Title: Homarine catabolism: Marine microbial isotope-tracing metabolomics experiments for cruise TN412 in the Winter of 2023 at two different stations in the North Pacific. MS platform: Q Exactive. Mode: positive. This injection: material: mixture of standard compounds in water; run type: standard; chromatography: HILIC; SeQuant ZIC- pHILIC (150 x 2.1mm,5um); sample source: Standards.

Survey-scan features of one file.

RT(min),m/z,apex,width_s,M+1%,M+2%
4.34,282.030,2.5e4,12,-,-
4.36,95.025,1.2e5,17,-,-
4.36,112.421,5.1e4,9,-,-
4.36,334.944,4.4e4,18,-,-
4.36,95.044,4.1e4,21,-,-
4.36,141.102,3.6e4,6,-,-
4.36,195.088,2.9e4,17,-,-
4.36,111.040,2.7e4,9,-,-
4.36,82.538,2.6e4,10,-,-
4.36,352.160,2.6e4,13,-,-
4.38,142.123,2.8e4,18,-,-
4.38,257.267,2.6e4,8,-,-
4.42,112.050,6.4e4,16,-,-
4.44,112.421,5.6e4,7,-,-
4.44,112.201,3.7e4,14,-,-
4.44,241.004,3.6e4,51,-,-
4.44,89.080,2.6e4,4,-,-
4.45,114.128,4.4e4,54,-,-
4.45,89.060,3.2e4,29,-,-
4.45,199.169,2.7e4,25,-,-
4.45,340.348,2.6e4,15,-,-
4.50,313.996,7.6e4,62,-,-
4.50,256.059,3.1e4,39,-,-
4.50,228.123,2.9e4,28,-,-
4.50,127.050,2.8e4,11,-,-
4.51,84.056,2.2e5,4,-,-
4.51,151.098,2.1e5,6,-,-
4.51,139.098,2.1e5,6,-,-
4.51,115.087,2.0e5,4,-,-
4.51,113.071,2.0e5,4,-,-
4.51,87.092,1.9e5,6,-,-
4.51,154.098,1.8e5,4,-,-
4.51,111.092,1.6e5,4,-,-
4.51,114.067,1.6e5,6,-,-
4.51,136.087,1.5e5,5,-,-
4.51,127.087,1.4e5,4,-,-
4.51,126.066,1.4e5,5,-,-
4.51,144.077,1.3e5,6,-,-
4.51,138.103,1.3e5,4,-,-
4.51,111.056,1.2e5,8,-,-
